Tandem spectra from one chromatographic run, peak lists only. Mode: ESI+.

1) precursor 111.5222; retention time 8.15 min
88.0047/1.000; 89.0023/0.504; 97.0098/0.459; 98.0077/0.279

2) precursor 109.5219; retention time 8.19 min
69.0453/0.105; 72.9376/0.036; 74.9981/0.029; 77.9992/0.159; 87.0044/1.000; 90.9479/0.029; 93.0452/0.031; 96.0096/0.114; 98.0137/0.107

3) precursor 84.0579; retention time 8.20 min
56.0502/0.545; 79.9829/0.034; 84.0560/1.000

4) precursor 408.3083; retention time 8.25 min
81.0190/1.000; 94.0266/0.371; 150.0888/0.161; 164.1043/0.083; 178.1194/0.081; 192.1351/0.049; 206.1520/0.152; 220.1682/0.063; 221.1752/0.270; 236.1618/0.280; 248.1606/0.070; 250.1770/0.990; 266.1731/0.256; 362.3045/0.064

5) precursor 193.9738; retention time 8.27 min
58.0658/0.278; 107.0494/0.207; 135.0440/1.000; 176.0700/0.039

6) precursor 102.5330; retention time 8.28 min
56.9655/1.000; 70.0131/0.132; 79.0184/0.385; 88.0235/0.147

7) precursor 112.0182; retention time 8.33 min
79.9971/0.058; 88.0046/0.059; 89.0023/1.000; 98.0076/0.675; 101.0115/0.033; 112.0182/0.264

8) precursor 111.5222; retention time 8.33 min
57.9354/0.041; 69.9944/0.024; 70.0658/0.098; 78.9994/0.039; 79.9971/0.027; 88.0046/1.000; 89.0023/0.447; 97.0099/0.622; 98.0076/0.284; 100.0107/0.027

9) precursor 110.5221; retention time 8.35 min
69.0453/0.147; 70.0405/0.026; 70.0657/0.047; 72.9377/0.049; 77.9991/0.071; 78.9997/0.031; 83.0608/0.033; 87.0044/0.533; 88.0046/1.000; 93.0454/0.054; 96.0094/0.053; 97.0099/0.638; 99.0139/0.046; 106.0151/0.037

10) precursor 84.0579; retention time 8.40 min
56.0502/0.530; 57.0087/0.036; 57.0533/0.034; 84.0560/1.000

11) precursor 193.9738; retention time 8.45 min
58.0658/0.260; 107.0494/0.195; 135.0440/1.000; 176.0699/0.022

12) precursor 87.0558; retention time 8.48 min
54.0289/0.071; 59.0611/0.311; 70.0657/1.000; 71.8878/0.071; 87.0560/0.328

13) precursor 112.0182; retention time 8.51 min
59.9310/0.022; 79.9971/0.063; 88.0048/0.075; 89.0023/1.000; 98.0075/0.582; 100.0115/0.026; 101.0115/0.069; 112.0180/0.317

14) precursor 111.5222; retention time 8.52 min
57.9355/0.053; 70.0657/0.059; 88.0046/1.000; 89.0023/0.428; 97.0098/0.585; 98.0075/0.227; 100.0138/0.064; 106.0151/0.021

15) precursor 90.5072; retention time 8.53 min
54.3794/0.041; 58.8809/0.040; 65.0392/0.063; 71.6442/0.054; 71.6477/0.057; 72.0813/1.000; 78.7258/0.044

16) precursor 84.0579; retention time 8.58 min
56.0501/0.436; 57.0534/0.073; 78.9535/0.035; 84.0560/1.000

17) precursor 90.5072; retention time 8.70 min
51.3386/0.062; 59.4113/0.057; 62.0493/0.053; 62.6874/0.054; 63.2405/0.068; 68.1873/0.061; 72.0813/1.000; 76.3306/0.061; 81.3637/0.055

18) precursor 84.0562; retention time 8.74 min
56.0502/0.436; 57.0536/0.172; 84.0560/1.000

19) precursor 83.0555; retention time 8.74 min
56.0502/1.000; 61.3299/0.036; 69.7092/0.363

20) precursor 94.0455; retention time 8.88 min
71.0297/1.000; 72.0146/0.144; 80.0349/0.151; 94.0453/0.263

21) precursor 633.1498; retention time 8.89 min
86.9235/0.010; 102.9879/0.011; 104.9237/0.013; 227.8155/0.014; 251.9783/0.013; 446.9132/0.010; 487.9259/0.012; 592.8740/0.014; 633.1488/1.000

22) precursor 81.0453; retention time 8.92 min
54.0346/1.000; 73.0354/0.041; 79.0548/0.090; 81.0452/0.884

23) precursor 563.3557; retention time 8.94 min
69.9053/0.162; 107.0493/0.230; 109.0649/0.037; 123.0801/0.026; 133.0648/0.028; 141.8488/0.021; 151.0749/0.111; 169.0854/0.105; 179.0702/0.091; 197.0802/0.123; 437.7690/0.023; 503.3333/0.032; 563.3524/1.000

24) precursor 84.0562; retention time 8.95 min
56.0502/0.394; 57.0535/0.246; 60.9844/0.028; 63.0602/0.029; 84.0560/1.000

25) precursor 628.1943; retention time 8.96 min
73.0473/0.451; 91.0578/1.000; 114.0735/0.353; 167.0551/0.132; 223.0630/0.353; 225.0424/0.750; 266.9998/0.161; 268.9776/0.307; 283.0308/0.221; 285.0092/0.637; 299.0610/0.533; 355.0693/0.986; 359.0271/0.189; 371.1009/0.550

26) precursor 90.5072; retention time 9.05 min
53.6234/0.051; 55.3604/0.051; 63.6989/0.049; 71.6628/0.095; 72.0813/1.000; 83.2783/0.051

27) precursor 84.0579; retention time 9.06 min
56.0502/0.468; 57.0535/0.277; 73.0367/0.021; 84.0560/1.000

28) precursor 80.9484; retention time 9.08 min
53.0396/0.030; 54.0346/1.000; 79.0549/0.127; 80.9484/0.163

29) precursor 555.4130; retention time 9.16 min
57.0706/0.024; 107.0496/0.063; 121.1012/0.034; 162.1273/0.059; 163.1115/0.060; 190.1224/0.103; 208.1327/0.025; 236.1283/0.245; 254.1380/0.395; 279.1566/0.082; 366.2637/0.025; 391.2810/0.625; 443.2870/0.033; 555.4130/1.000

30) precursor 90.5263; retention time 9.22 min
72.0449/0.080; 72.0814/1.000

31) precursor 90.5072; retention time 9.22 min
70.0658/0.069; 72.0448/0.076; 72.0814/1.000

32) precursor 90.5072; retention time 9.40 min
55.0549/0.046; 57.0480/0.047; 72.0449/0.181; 72.0813/1.000

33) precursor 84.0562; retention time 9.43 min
56.0502/0.572; 57.0535/1.000; 84.0562/0.512

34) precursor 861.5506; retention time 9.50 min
83.0496/0.224; 107.0494/0.688; 147.0803/0.142; 149.0597/0.186; 163.1116/1.000; 219.1742/0.105; 415.1744/0.356; 471.2372/0.255; 527.3002/0.241; 563.2277/0.125; 581.2378/0.079; 619.2896/0.088; 675.3508/0.058; 861.5505/0.085

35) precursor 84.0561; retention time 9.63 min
56.0502/0.606; 57.0535/1.000; 67.0547/0.023; 84.0562/0.605

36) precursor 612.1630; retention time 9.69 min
73.0473/0.245; 91.0577/0.469; 223.0635/0.471; 225.0424/1.000; 227.0222/0.152; 267.0000/0.141; 268.9778/0.114; 281.0498/0.173; 283.0308/0.198; 285.0093/0.260; 297.0811/0.264; 299.0611/0.874; 355.0691/0.646; 371.1010/0.112

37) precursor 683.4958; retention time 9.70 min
68.8990/0.023; 152.1982/0.022; 239.7762/0.022; 302.2036/0.027; 308.1479/0.057; 348.9378/0.026; 357.3567/0.024; 391.2822/0.031; 402.2812/0.025; 407.2412/0.166; 519.3650/1.000; 564.2316/0.028; 683.4958/0.589

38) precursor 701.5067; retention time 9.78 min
302.1738/0.025; 306.2042/0.020; 319.1259/0.019; 320.1794/0.028; 347.1916/0.025; 375.1885/0.148; 376.1734/0.103; 423.4772/0.018; 431.2503/0.080; 445.4118/0.021; 459.3181/0.195; 488.2932/0.022; 589.3818/0.022; 701.5051/1.000

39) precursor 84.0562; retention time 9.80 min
56.0502/0.561; 57.0535/1.000; 67.0296/0.033; 84.0562/0.562

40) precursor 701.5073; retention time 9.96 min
179.0820/0.024; 306.2000/0.030; 347.1984/0.029; 375.1879/0.139; 376.1737/0.031; 431.2518/0.056; 444.3036/0.028; 459.3189/0.151; 477.2587/0.036; 488.2978/0.033; 517.8303/0.029; 589.3837/0.044; 673.5583/0.033; 701.5069/1.000

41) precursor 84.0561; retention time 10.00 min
56.0502/0.611; 57.0535/1.000; 67.0296/0.027; 67.0548/0.029; 84.0562/0.662

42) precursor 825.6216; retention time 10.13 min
107.0495/0.070; 159.0802/0.078; 214.1588/0.083; 215.1432/0.077; 242.1533/0.318; 243.1373/0.127; 260.1633/0.113; 270.1484/0.162; 288.1584/0.237; 306.1694/0.087; 316.1537/0.085; 334.1642/0.645; 352.1746/1.000; 464.3006/0.089

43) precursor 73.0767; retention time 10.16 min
56.0502/0.589; 58.0614/0.012; 73.0766/1.000

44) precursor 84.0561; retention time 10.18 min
56.0502/0.549; 57.0535/1.000; 67.0297/0.040; 67.0548/0.035; 84.0562/0.699

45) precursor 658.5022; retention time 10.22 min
153.0919/0.008; 227.0910/0.013; 282.7103/0.007; 297.2025/0.011; 322.1251/0.028; 416.2438/0.012; 424.3978/0.007; 434.2510/0.108; 502.1738/0.007; 546.3751/0.100; 615.1070/0.007; 658.5004/1.000

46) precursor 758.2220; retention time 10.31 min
73.0474/0.367; 91.0577/0.700; 114.0735/0.278; 149.0450/0.259; 167.0554/0.396; 225.0424/0.247; 239.0943/0.205; 299.0611/1.000; 344.9756/0.138; 355.0694/0.160; 359.0281/0.293; 415.0340/0.162; 429.0898/0.202; 503.1081/0.139

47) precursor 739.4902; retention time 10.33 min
125.0201/0.037; 142.1090/0.042; 215.9204/0.037; 216.1387/0.063; 301.1866/0.039; 308.1489/0.262; 311.1264/0.052; 351.1767/0.077; 368.0379/0.043; 393.8025/0.042; 417.1133/0.039; 447.9845/0.038; 463.3019/0.318; 575.4281/1.000

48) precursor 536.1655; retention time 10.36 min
73.0473/0.237; 91.0578/0.390; 114.0734/0.104; 149.0448/0.170; 167.0553/0.375; 190.0714/0.089; 225.0424/0.088; 266.9991/0.147; 281.0501/0.115; 283.0294/0.151; 299.0612/1.000; 344.9756/0.146; 415.0367/0.144; 503.1078/0.087

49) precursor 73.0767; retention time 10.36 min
56.0502/0.638; 71.1765/0.015; 73.0766/1.000

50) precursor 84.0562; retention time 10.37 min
56.0502/0.572; 57.0535/1.000; 67.0295/0.046; 67.0548/0.038; 84.0562/0.817

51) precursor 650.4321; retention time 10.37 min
57.0706/0.552; 72.9456/0.030; 242.0891/0.030; 245.2127/0.029; 251.0467/0.055; 327.0777/1.000; 383.1400/0.716; 439.2023/0.826; 495.2643/0.591; 551.3273/0.776; 607.3903/0.733

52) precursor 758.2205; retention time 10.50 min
73.0474/0.413; 91.0578/0.834; 114.0735/0.277; 149.0448/0.275; 167.0553/0.438; 225.0426/0.316; 239.0945/0.242; 299.0611/1.000; 344.9756/0.182; 355.0692/0.187; 359.0279/0.290; 415.0362/0.170; 429.0880/0.207; 503.1070/0.151

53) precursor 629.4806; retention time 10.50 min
57.0705/0.418; 70.0239/0.036; 70.9226/0.119; 170.0363/0.160; 184.0515/0.052; 209.1015/0.041; 250.0622/0.738; 306.1243/0.498; 362.1868/0.600; 418.2498/0.962; 474.3131/0.911; 530.3744/0.685; 550.9175/0.045; 586.4380/1.000

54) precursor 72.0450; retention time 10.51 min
53.0393/0.039; 54.0345/0.042; 55.0185/0.169; 55.0549/1.000; 56.0502/0.082; 57.0580/0.366; 70.0658/0.050; 72.0449/0.457

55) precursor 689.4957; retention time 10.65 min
60.0525/0.008; 61.0834/0.010; 166.0410/0.009; 240.2598/0.009; 353.1213/0.055; 421.2504/0.015; 465.2452/0.158; 577.3730/0.109; 689.4942/1.000

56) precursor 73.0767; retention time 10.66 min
56.0502/0.617; 56.0582/0.084; 73.0765/1.000

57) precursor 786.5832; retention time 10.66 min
172.7906/0.016; 176.9848/0.018; 228.7668/0.021; 376.1363/0.024; 432.1991/0.095; 450.2084/0.143; 530.6456/0.018; 544.3270/0.079; 562.3344/0.237; 674.4536/0.162; 786.5823/1.000

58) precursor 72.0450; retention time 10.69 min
53.0394/0.033; 54.0346/0.030; 55.0186/0.198; 55.0550/1.000; 56.0502/0.084; 57.0580/0.419; 70.0657/0.058; 72.0450/0.477

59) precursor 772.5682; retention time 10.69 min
73.0347/0.039; 161.9731/0.036; 192.8625/0.033; 234.0686/0.037; 234.7786/0.037; 279.1544/0.051; 335.2196/0.503; 349.2322/0.038; 355.2360/0.045; 391.2809/0.569; 519.3676/0.169; 625.6859/0.040; 772.5689/1.000

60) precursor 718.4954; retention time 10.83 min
57.0706/0.488; 141.1125/0.024; 263.0462/0.033; 268.0817/0.027; 339.0774/0.775; 395.1400/0.287; 447.0877/0.035; 451.2026/0.707; 507.2656/1.000; 507.8426/0.032; 563.3278/0.178; 619.3887/0.510; 675.4513/0.518

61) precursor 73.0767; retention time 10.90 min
56.0502/0.685; 56.0582/0.092; 73.0765/1.000

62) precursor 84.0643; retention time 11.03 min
56.0502/0.591; 57.0535/1.000; 67.0297/0.071; 67.0550/0.051; 84.0642/0.920

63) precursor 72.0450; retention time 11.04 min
53.0393/0.038; 54.0346/0.042; 55.0185/0.230; 55.0549/1.000; 56.0501/0.085; 57.0580/0.368; 70.0657/0.052; 72.0449/0.535

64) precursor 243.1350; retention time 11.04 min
106.9507/0.088; 120.0555/0.104; 161.0821/1.000; 179.0923/0.216; 202.1082/0.604; 220.1188/0.445; 243.1342/0.374

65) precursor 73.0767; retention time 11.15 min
56.0502/0.792; 73.0765/1.000

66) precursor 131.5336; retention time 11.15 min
57.0706/0.034; 69.0705/0.038; 72.0813/0.031; 85.0761/0.037; 86.0968/1.000; 91.0294/0.038; 105.0448/0.030; 105.9867/0.023

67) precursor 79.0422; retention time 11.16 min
52.0189/1.000; 71.1375/0.027; 79.0421/0.141

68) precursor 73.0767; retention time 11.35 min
56.0502/0.803; 73.0765/1.000

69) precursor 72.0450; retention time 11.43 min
53.0393/0.048; 54.0345/0.032; 55.0186/0.220; 55.0550/1.000; 56.0502/0.074; 57.0580/0.417; 70.0657/0.045; 72.0449/0.343

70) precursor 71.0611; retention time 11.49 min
54.0346/0.329; 54.5284/0.016; 62.8771/0.018; 71.0609/1.000

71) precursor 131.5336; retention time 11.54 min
57.0706/0.040; 69.0704/0.028; 74.8919/0.027; 86.0969/1.000; 91.0297/0.033; 105.0452/0.087

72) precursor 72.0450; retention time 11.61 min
53.0394/0.045; 54.0346/0.031; 55.0186/0.268; 55.0550/1.000; 56.0502/0.080; 57.0580/0.434; 70.0657/0.058; 72.0450/0.455

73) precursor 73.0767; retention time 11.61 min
56.0502/0.932; 73.0766/1.000

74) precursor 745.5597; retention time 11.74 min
118.1444/0.015; 231.9420/0.027; 258.7617/0.015; 409.1834/0.161; 521.3068/0.179; 633.4305/0.105; 745.5568/1.000

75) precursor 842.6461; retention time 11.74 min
81.9763/0.023; 217.9973/0.028; 376.1353/0.079; 394.1466/0.093; 406.3549/0.025; 452.9639/0.025; 480.2024/0.027; 488.2629/0.150; 506.2725/0.246; 600.3871/0.040; 618.3941/0.282; 655.3040/0.027; 730.5198/0.131; 842.6445/1.000

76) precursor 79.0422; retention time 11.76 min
52.0190/1.000; 66.0345/0.031; 79.0421/0.193

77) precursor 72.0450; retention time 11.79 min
53.0393/0.039; 54.0346/0.033; 55.0186/0.276; 55.0550/1.000; 56.0502/0.086; 57.0580/0.424; 70.0657/0.046; 72.0450/0.432

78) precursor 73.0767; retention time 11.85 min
56.0219/0.018; 56.0502/0.818; 58.0613/0.018; 71.3121/0.020; 73.0765/1.000

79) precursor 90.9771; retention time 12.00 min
65.0392/0.697; 70.8784/1.000

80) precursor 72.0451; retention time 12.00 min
53.0393/0.031; 54.0345/0.028; 55.0186/0.139; 55.0549/1.000; 56.0502/0.073; 57.0580/0.413; 70.0658/0.042; 72.0449/0.401

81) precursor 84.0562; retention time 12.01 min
56.0502/0.552; 57.0535/1.000; 67.0297/0.036; 67.0548/0.023; 84.0562/0.881

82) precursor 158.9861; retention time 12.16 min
55.9351/0.050; 76.9334/0.582; 84.9601/0.771; 94.9438/0.173; 100.0246/0.087; 102.9705/0.109; 110.0088/0.077; 117.9596/1.000; 125.9862/0.085; 128.0192/0.421; 135.9701/0.207; 136.0079/0.058; 151.0351/0.151; 158.9859/0.206

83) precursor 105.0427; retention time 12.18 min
60.9584/1.000; 81.0147/0.142; 84.0198/0.037; 84.0901/0.038; 90.0197/0.071; 93.0245/0.060; 105.0444/0.039

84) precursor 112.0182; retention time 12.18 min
79.9971/0.052; 88.0047/0.078; 89.0024/1.000; 98.0076/0.522; 101.0117/0.022; 107.0128/0.056; 112.0182/0.047

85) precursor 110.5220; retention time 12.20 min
72.9376/0.067; 77.9992/0.144; 87.0044/1.000; 88.0046/0.145; 90.9480/0.034; 96.0096/0.094; 97.0098/0.066; 99.0139/0.033

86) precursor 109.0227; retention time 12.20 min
70.9423/0.050; 71.9407/0.022; 74.9981/0.054; 77.0015/0.135; 86.0068/1.000; 88.9528/0.023; 95.0119/0.095; 98.0138/0.094; 109.0224/0.055

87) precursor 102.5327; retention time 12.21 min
56.9655/1.000; 70.0133/0.077; 71.0569/0.034; 71.0603/0.028; 79.0184/0.411; 88.0236/0.192

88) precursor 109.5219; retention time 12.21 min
72.9376/0.055; 77.9992/0.127; 86.0069/0.039; 87.0044/1.000; 90.9480/0.022; 96.0096/0.090

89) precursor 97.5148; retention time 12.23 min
56.9428/0.031; 56.9655/1.000

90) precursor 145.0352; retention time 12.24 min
62.9297/0.442; 78.9976/0.025; 97.0080/0.024; 103.9558/0.148; 121.9662/1.000; 122.0193/0.290; 145.0352/0.042

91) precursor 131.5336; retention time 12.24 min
60.9871/0.039; 78.9975/0.058; 80.9931/0.056; 86.0968/0.150; 88.0046/0.025; 97.0080/0.120; 99.0036/0.508; 104.0085/0.047; 122.0193/1.000

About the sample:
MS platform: Q Exactive Plus
Study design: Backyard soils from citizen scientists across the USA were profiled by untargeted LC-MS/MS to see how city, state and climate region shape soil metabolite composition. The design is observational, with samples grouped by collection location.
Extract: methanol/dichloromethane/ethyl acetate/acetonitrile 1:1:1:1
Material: backyard soil
Method: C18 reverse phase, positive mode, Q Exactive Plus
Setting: city: Palm Bay
State: FL
Study: Universtiy of Oklahoma USA soils 2019
